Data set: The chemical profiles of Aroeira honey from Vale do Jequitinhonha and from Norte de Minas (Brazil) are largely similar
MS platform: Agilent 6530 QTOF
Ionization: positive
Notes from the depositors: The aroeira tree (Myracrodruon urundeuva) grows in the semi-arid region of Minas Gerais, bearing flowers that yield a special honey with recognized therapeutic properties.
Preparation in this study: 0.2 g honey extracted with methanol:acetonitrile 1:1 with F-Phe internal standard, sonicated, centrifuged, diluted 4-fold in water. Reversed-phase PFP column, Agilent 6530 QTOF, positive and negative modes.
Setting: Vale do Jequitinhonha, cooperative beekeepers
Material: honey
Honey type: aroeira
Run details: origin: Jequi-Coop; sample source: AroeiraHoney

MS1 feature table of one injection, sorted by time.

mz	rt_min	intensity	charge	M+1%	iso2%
149.094	11.81	1.6e3	-	-	-
198.145	11.81	1.3e3	-	-	-
137.961	11.81	1.1e3	-	-	-
191.104	11.82	3.5e3	-	-	-
246.203	11.82	2.9e3	-	-	-
299.088	11.82	2.2e3	-	-	-
185.116	11.82	1.7e3	-	-	-
122.127	11.82	1.6e3	-	-	-
121.097	11.82	1.6e3	-	-	-
209.044	11.82	1.5e3	-	-	-
271.113	11.82	1.4e3	-	-	-
210.146	11.82	1.4e3	-	-	-
273.169	11.82	1.3e3	-	-	-
133.062	11.82	1.3e3	-	-	-
491.167	11.82	1.1e3	-	-	-
315.104	11.83	2.8e3	-	-	-
243.151	11.83	2.3e3	-	-	-
317.117	11.83	2.2e3	-	-	-
270.112	11.83	2.1e3	-	-	-
136.019	11.83	1.4e3	-	-	-
441.800	11.83	1.3e3	-	-	-
235.089	11.83	1.1e3	-	-	-
264.099	11.84	3.0e3	-	-	-
211.084	11.84	2.2e3	-	-	-
243.155	11.84	2.2e3	-	-	-
349.183	11.84	1.5e3	-	-	-
282.109	11.84	1.4e3	-	-	-
169.082	11.84	1.3e3	-	-	-
431.188	11.84	1.2e3	-	-	-
397.138	11.84	1.1e3	-	-	-
428.229	11.85	2.6e3	-	-	-
382.149	11.85	1.6e3	-	-	-
154.059	11.85	1.5e3	-	-	-
353.153	11.85	1.4e3	-	-	-
349.123	11.85	1.2e3	-	-	-
251.123	11.85	1.1e3	-	-	-
121.062	11.86	4.4e3	-	-	-
275.115	11.86	2.7e3	-	-	-
263.118	11.86	1.8e3	-	-	-
352.092	11.86	1.6e3	-	-	-
151.073	11.86	1.5e3	-	-	-
297.026	11.86	1.3e3	-	-	-
195.063	11.86	1.2e3	-	-	-
412.172	11.86	2.7e3	1	37	-
368.068	11.86	1.4e3	-	-	-
581.277	11.87	4.3e3	1	30	-
257.103	11.87	2.1e3	-	-	-
270.144	11.87	1.9e3	-	-	-
137.092	11.87	1.5e3	-	-	-
304.132	11.87	1.4e3	-	-	-
421.072	11.87	1.4e3	-	-	-
576.323	11.87	1.3e3	-	-	-
365.109	11.88	3.4e3	-	-	-
213.146	11.88	1.9e3	-	-	-
228.099	11.88	1.8e3	-	-	-
132.099	11.88	1.4e3	-	-	-
105.031	11.88	1.3e3	-	-	-
158.094	11.88	1.1e3	-	-	-
253.138	11.89	3.4e3	-	-	-
279.060	11.89	2.5e3	-	-	-
279.155	11.89	1.4e3	-	-	-
337.116	11.90	3.2e3	-	-	-
273.166	11.90	1.3e3	-	-	-
128.141	11.90	1.2e3	-	-	-
123.077	11.90	1.1e3	-	-	-
269.132	11.90	1.1e3	-	-	-
113.961	11.91	2.0e3	-	-	-
294.128	11.91	1.7e3	-	-	-
274.081	11.91	1.4e3	-	-	-
185.112	11.91	1.1e3	-	-	-
525.258	11.91	3.7e3	-	-	-
441.171	11.91	1.9e3	1	41	-
339.129	11.91	1.3e3	-	-	-
201.011	11.91	1.2e3	-	-	-
119.083	11.91	1.2e3	-	-	-
321.124	11.91	1.1e3	-	-	-
350.231	11.91	1.1e3	-	-	-
249.107	11.92	2.8e3	-	-	-
339.134	11.92	1.6e3	-	-	-
311.132	11.92	1.4e3	-	-	-
207.099	11.92	1.3e3	-	-	-
261.040	11.92	1.1e3	-	-	-
163.072	11.93	2.4e3	-	-	-
391.167	11.93	1.9e3	-	-	-
361.103	11.93	1.8e3	-	-	-
317.113	11.93	1.6e3	-	-	-
427.097	11.93	1.3e3	-	-	-
401.159	11.93	1.3e3	-	-	-
307.104	11.93	1.2e3	-	-	-
396.181	11.93	1.1e3	-	-	-
209.078	11.94	3.6e3	-	-	-
109.068	11.94	2.4e3	-	-	-
153.088	11.94	1.8e3	-	-	-
150.115	11.94	1.5e3	-	-	-
239.085	11.94	1.3e3	-	-	-
153.131	11.94	1.2e3	-	-	-
245.097	11.94	1.2e3	-	-	-
455.179	11.95	3.8e3	1	34	-
181.083	11.95	2.9e3	-	-	-
349.094	11.95	2.8e3	-	-	-
247.130	11.95	2.5e3	-	-	-
186.145	11.95	1.4e3	-	-	-
289.126	11.95	1.1e3	-	-	-
313.173	11.96	1.1e3	-	-	-
116.973	11.96	1.1e3	-	-	-
198.126	11.96	1.1e3	-	-	-
220.109	11.97	3.9e3	-	-	-
121.026	11.97	3.2e3	-	-	-
348.121	11.97	2.2e3	-	-	-
148.034	11.97	1.8e3	-	-	-
221.114	11.97	1.3e3	-	-	-
245.076	11.97	1.2e3	-	-	-
126.964	11.97	1.1e3	-	-	-
149.056	11.97	3.4e3	-	-	-
176.983	11.97	2.4e3	-	-	-
397.138	11.97	2.3e3	1	43	-
159.080	11.97	1.9e3	-	-	-
303.144	11.97	1.5e3	-	-	-
393.142	11.97	1.5e3	-	-	-
251.159	11.97	1.4e3	-	-	-
331.144	11.97	1.3e3	-	-	-
269.133	11.97	1.2e3	-	-	-
363.110	11.97	1.1e3	-	-	-
207.027	11.97	1.1e3	-	-	-
273.129	11.97	1.1e3	-	-	-
257.114	11.98	4.4e3	-	-	-
313.122	11.98	2.4e3	-	-	-
449.789	11.98	1.6e3	-	-	-
372.216	11.98	1.4e3	-	-	-
279.152	11.98	1.2e3	-	-	-
105.036	11.98	1.1e3	-	-	-
450.241	11.99	2.7e3	2	44	-
130.063	11.99	2.2e3	-	-	-
129.100	11.99	1.7e3	-	-	-
431.191	11.99	1.6e3	-	-	-
200.104	11.99	1.5e3	-	-	-
234.146	11.99	1.2e3	-	-	-
428.158	12.00	2.4e3	-	-	-
320.087	12.00	1.7e3	-	-	-
122.127	12.00	1.7e3	-	-	-
317.124	12.00	1.5e3	-	-	-
209.115	12.00	1.3e3	-	-	-
162.111	12.00	1.2e3	-	-	-
158.151	12.01	3.9e3	-	-	-
353.242	12.01	2.6e3	-	-	-
356.131	12.01	2.0e3	-	-	-
273.167	12.01	1.6e3	-	-	-
317.119	12.01	1.4e3	-	-	-
143.059	12.01	1.4e3	-	-	-
293.133	12.01	1.3e3	-	-	-
175.114	12.01	1.3e3	-	-	-
100.930	12.01	1.2e3	-	-	-
361.140	12.01	1.1e3	-	-	-
223.061	12.01	1.1e3	-	-	-
249.110	12.01	1.1e3	-	-	-
132.100	12.02	2.2e3	-	-	-
349.083	12.02	1.5e3	-	-	-
417.204	12.02	1.4e3	-	-	-
217.103	12.02	1.4e3	-	-	-
399.091	12.02	1.2e3	-	-	-
268.093	12.02	1.1e3	-	-	-
175.083	12.02	1.6e3	-	-	-
289.122	12.02	1.5e3	-	-	-
201.120	12.02	1.4e3	-	-	-
114.088	12.02	1.4e3	-	-	-
265.021	12.02	1.3e3	-	-	-
223.129	12.02	1.3e3	-	-	-
259.037	12.02	1.3e3	-	-	-
379.199	12.03	2.1e3	-	-	-
625.300	12.03	1.7e3	-	-	-
241.119	12.03	1.5e3	-	-	-
158.188	12.03	1.4e3	-	-	-
319.110	12.03	1.3e3	-	-	-
126.968	12.05	1.1e3	-	-	-
151.034	12.07	2.6e3	-	-	-
243.086	12.07	2.6e3	-	-	-
205.084	12.07	2.1e3	-	-	-
138.089	12.07	1.8e3	-	-	-
195.099	12.07	1.3e3	-	-	-
114.065	12.07	1.3e3	-	-	-
141.091	12.07	1.2e3	-	-	-
100.956	12.08	1.8e3	-	-	-
105.032	12.08	1.1e3	-	-	-
143.958	12.08	3.4e3	-	-	-
280.162	12.08	2.0e3	-	-	-
127.038	12.08	1.9e3	-	-	-
150.113	12.08	1.8e3	-	-	-
182.962	12.08	1.5e3	-	-	-
115.958	12.08	1.4e3	-	-	-
111.009	12.08	1.4e3	-	-	-
140.962	12.08	1.2e3	-	-	-
157.085	12.08	1.1e3	-	-	-
391.285	12.09	1.4e3	-	-	-
381.147	12.09	1.3e3	-	-	-
185.116	12.10	5.0e3	-	-	-
160.076	12.10	2.8e3	-	-	-
171.102	12.10	2.3e3	-	-	-
241.945	12.10	1.7e3	-	-	-
112.007	12.10	1.6e3	-	-	-
184.985	12.10	1.4e3	-	-	-
221.079	12.10	1.3e3	-	-	-
241.123	12.11	3.3e3	-	-	-
113.964	12.11	2.1e3	-	-	-
102.127	12.11	1.4e3	-	-	-
118.087	12.11	1.3e3	-	-	-
265.067	12.11	1.2e3	-	-	-
137.965	12.11	1.1e3	-	-	-
285.112	12.12	3.4e3	-	-	-
243.089	12.12	3.0e3	-	-	-
182.985	12.12	2.4e3	-	-	-
325.105	12.12	2.2e3	-	-	-
137.131	12.12	2.1e3	-	-	-
197.079	12.12	2.0e3	-	-	-
108.080	12.12	1.8e3	-	-	-
227.126	12.12	1.3e3	-	-	-
101.965	12.12	1.3e3	-	-	-
347.084	12.13	4.3e3	-	-	-
330.124	12.13	3.3e3	-	-	-
245.165	12.13	2.7e3	-	-	-
431.196	12.13	1.9e3	-	-	-
335.142	12.13	1.2e3	-	-	-
345.152	12.13	1.2e3	-	-	-
367.168	12.13	1.2e3	-	-	-
217.108	12.13	1.2e3	-	-	-
313.126	12.13	1.1e3	-	-	-
